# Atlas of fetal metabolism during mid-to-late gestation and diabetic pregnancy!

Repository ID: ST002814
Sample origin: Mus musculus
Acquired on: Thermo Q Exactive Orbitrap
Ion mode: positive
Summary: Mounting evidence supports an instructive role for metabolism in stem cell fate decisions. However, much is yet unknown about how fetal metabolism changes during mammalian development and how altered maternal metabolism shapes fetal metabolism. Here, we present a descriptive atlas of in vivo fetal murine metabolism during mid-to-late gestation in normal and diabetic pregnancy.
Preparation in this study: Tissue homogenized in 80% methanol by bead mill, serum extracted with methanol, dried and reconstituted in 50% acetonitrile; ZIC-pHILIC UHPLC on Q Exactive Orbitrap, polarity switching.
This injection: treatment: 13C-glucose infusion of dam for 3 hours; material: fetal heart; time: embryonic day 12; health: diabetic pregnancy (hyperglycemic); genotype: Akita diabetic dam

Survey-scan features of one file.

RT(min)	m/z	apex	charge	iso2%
19.65	372.7779	8.2e3	-	-
19.65	387.9619	8.1e3	-	-
19.65	139.0750	6.3e3	-	-
19.65	260.8977	6.2e3	-	-
19.65	99.0555	5.3e3	-	-
19.65	218.1018	5.3e3	-	-
19.65	277.1982	5.3e3	-	-
19.65	198.1485	4.9e3	-	-
19.65	221.0734	4.3e3	-	-
19.70	336.8092	1.8e4	-	-
19.70	332.7876	1.3e4	-	-
19.70	402.7807	8.8e3	-	-
19.70	376.8012	7.3e3	-	-
19.70	454.7237	7.2e3	-	-
19.70	198.8981	6.9e3	-	-
19.70	198.0064	6.8e3	-	-
19.70	280.8435	6.5e3	-	-
19.70	256.8618	6.4e3	-	-
19.70	228.8847	5.8e3	-	-
19.70	334.7865	5.5e3	-	-
19.70	250.8062	5.4e3	-	-
19.75	172.9189	2.9e4	-	-
19.75	254.8641	2.9e4	-	-
19.75	250.8425	2.6e4	-	-
19.75	320.8356	2.2e4	-	-
19.75	216.9087	1.4e4	-	-
19.75	212.8512	1.3e4	-	-
19.75	356.8034	1.1e4	-	-
19.75	332.8408	8.8e3	-	-
19.75	438.7497	8.7e3	-	-
19.75	421.3203	5.6e3	-	-
19.75	252.8404	5.5e3	-	-
19.82	194.8764	2.9e4	-	-
19.82	316.8140	1.8e4	-	-
19.82	212.0102	1.6e4	-	-
19.82	152.9197	1.5e4	-	-
19.82	274.8574	1.2e4	-	-
19.82	212.9112	1.1e4	-	-
19.82	282.8797	8.0e3	-	-
19.82	279.0920	7.5e3	-	-
19.82	235.9022	7.3e3	-	-
19.87	238.8903	3.2e4	-	-
19.87	218.8906	1.8e4	-	-
19.87	137.9799	1.5e4	-	-
19.87	174.8955	1.4e4	-	-
19.87	316.8673	1.1e4	-	-
19.87	360.8275	9.2e3	-	-
19.87	371.9881	8.7e3	-	-
19.87	250.8962	8.7e3	-	-
19.87	422.7753	7.9e3	-	-
19.87	220.8890	5.7e3	-	-
19.87	155.1426	4.5e3	-	-
19.93	234.8690	3.3e4	-	-
19.93	142.0262	2.3e4	-	-
19.93	153.9573	2.1e4	-	-
19.93	300.8402	2.0e4	-	-
19.93	258.8834	1.7e4	-	-
19.93	196.8777	1.4e4	-	-
19.93	200.9348	1.3e4	-	-
19.93	211.9567	1.3e4	-	-
19.93	244.9243	1.0e4	-	-
19.93	516.8416	1.0e4	-	-
19.93	394.8441	9.9e3	-	-
19.93	304.8616	8.9e3	-	-
19.93	574.8031	7.9e3	-	-
19.93	268.8627	7.3e3	-	-
19.93	412.8469	7.1e3	-	-
19.93	186.9177	6.7e3	-	-
19.93	393.9696	5.9e3	-	-
19.93	150.0263	5.4e3	-	-
19.93	377.9958	5.3e3	-	-
19.99	184.9195	8.7e4	-	-
19.99	209.0683	6.3e4	1	7
19.99	156.9451	3.7e4	-	-
19.99	178.9025	2.9e4	-	-
19.99	272.0320	2.8e4	-	-
19.99	222.9166	2.6e4	-	-
19.99	212.1151	1.9e4	-	-
19.99	212.1080	1.6e4	-	-
19.99	219.9288	1.6e4	-	-
19.99	136.9459	1.5e4	-	-
19.99	212.0750	1.3e4	-	-
19.99	228.0060	1.2e4	-	-
19.99	500.8679	1.1e4	-	-
19.99	212.0685	1.0e4	-	-
19.99	196.9374	9.5e3	-	-
19.99	350.8467	9.4e3	-	-
19.99	157.9791	8.9e3	-	-
19.99	356.0142	8.5e3	-	-
19.99	112.9312	7.6e3	-	-
19.99	182.9485	7.1e3	-	-
19.99	212.9403	6.4e3	-	-
19.99	152.9233	6.2e3	-	-
19.99	216.9239	5.4e3	-	-
19.99	204.9151	5.0e3	-	-
19.99	218.0418	4.6e3	-	-
19.99	122.0963	4.5e3	-	-
20.05	218.8950	4.1e4	-	-
20.05	250.8906	2.4e4	-	-
20.05	202.9173	2.2e4	-	-
20.05	180.9036	1.9e4	-	-
20.05	212.0732	1.6e4	-	-
20.05	158.9216	1.5e4	-	-
20.05	234.9220	1.4e4	-	-
20.05	289.9330	1.3e4	-	-
20.05	266.9062	1.1e4	-	-
20.05	235.9561	9.3e3	-	-
20.05	312.0246	8.1e3	-	-
20.05	300.8939	7.9e3	-	-
20.05	228.9094	7.5e3	-	-
20.05	296.8841	6.1e3	-	-
20.05	290.8834	6.0e3	-	-
20.05	231.9468	4.9e3	-	-
20.05	306.0075	4.6e3	-	-
20.11	212.1027	3.7e4	-	-
20.11	284.8662	1.7e4	-	-
20.11	312.8908	1.2e4	-	-
20.11	242.9094	1.2e4	-	-
20.11	312.8987	9.4e3	-	-
20.11	356.8881	9.3e3	-	-
20.11	278.9116	8.3e3	-	-
20.11	184.0725	7.5e3	-	-
20.11	334.8725	7.2e3	-	-
20.11	290.9091	7.1e3	-	-
20.11	308.8833	6.9e3	-	-
20.11	322.9028	6.2e3	-	-
20.11	438.8370	5.2e3	-	-
20.16	378.8709	9.4e3	-	-
20.16	175.1185	6.2e3	-	-
20.16	211.8477	5.1e3	-	-
20.16	353.2057	4.9e3	-	-
20.16	171.1200	4.4e3	-	-
20.22	125.0960	4.1e3	-	-
20.28	212.1331	1.5e4	-	-
20.28	205.1178	5.2e3	-	-
20.28	118.0818	3.6e3	-	-
20.40	212.0108	2.7e4	-	-
20.40	234.9170	1.7e4	-	-
20.40	212.0776	1.1e4	-	-
20.40	133.0968	5.5e3	-	-
20.40	318.8991	4.8e3	-	-
20.40	180.1013	4.7e3	-	-
20.45	168.9456	6.9e4	-	-
20.45	206.9429	2.2e4	-	-
20.45	292.9069	6.8e3	-	-
20.51	164.9296	2.4e4	-	-
20.51	147.0760	5.4e3	-	-
20.51	176.1276	4.7e3	-	-
20.51	198.0161	4.4e3	-	-
20.57	128.9533	1.3e5	-	-
20.57	143.0392	1.2e5	-	-
20.57	212.1759	4.3e4	-	-
20.57	226.9356	1.6e4	-	-
20.57	250.9324	1.3e4	-	-
20.57	296.9168	1.0e4	-	-
20.57	186.9113	6.2e3	-	-
20.57	124.0408	4.9e3	-	-
20.63	142.9477	3.7e4	-	-
20.63	484.8935	1.2e4	-	-
20.63	306.9273	1.0e4	-	-
20.63	188.0914	6.2e3	-	-
20.63	84.0447	4.7e3	-	-
20.63	101.0711	4.6e3	-	-
20.68	406.8860	1.2e4	-	-
20.68	328.9091	7.1e3	-	-
20.68	266.9214	5.9e3	-	-
20.68	108.0808	5.1e3	-	-
20.80	156.9901	5.5e3	-	-
20.80	232.1174	5.4e3	-	-
20.80	172.1690	5.1e3	-	-
20.80	343.8935	5.1e3	-	-
20.80	119.0854	4.8e3	-	-
20.86	268.8923	2.2e4	-	-
20.86	180.9635	1.6e4	-	-
20.86	278.9270	9.7e3	-	-
20.86	211.8485	5.6e3	-	-
20.86	154.0858	4.6e3	-	-
20.86	463.1447	4.3e3	-	-
20.86	91.0539	4.2e3	-	-
20.92	212.1046	4.8e4	-	-
20.92	228.9502	2.0e4	-	-
20.92	338.8932	5.2e3	-	-
20.92	238.8974	4.2e3	-	-
20.92	118.0905	3.9e3	-	-
20.97	140.9711	5.5e4	-	-
20.97	142.0052	3.6e4	-	-
20.97	218.9479	3.5e4	-	-
20.97	184.9608	1.6e4	-	-
20.97	198.9612	1.1e4	-	-
20.97	187.9444	4.9e3	-	-
20.97	147.1011	4.9e3	-	-
20.97	174.0756	3.9e3	-	-
21.03	163.0289	1.7e4	-	-
21.03	162.0701	9.7e3	-	-
21.03	240.9424	5.6e3	-	-
21.03	279.0923	5.5e3	-	-
21.03	118.0498	4.5e3	-	-
21.03	122.0963	4.2e3	-	-
21.03	235.9562	4.0e3	-	-
21.03	412.0237	3.9e3	-	-
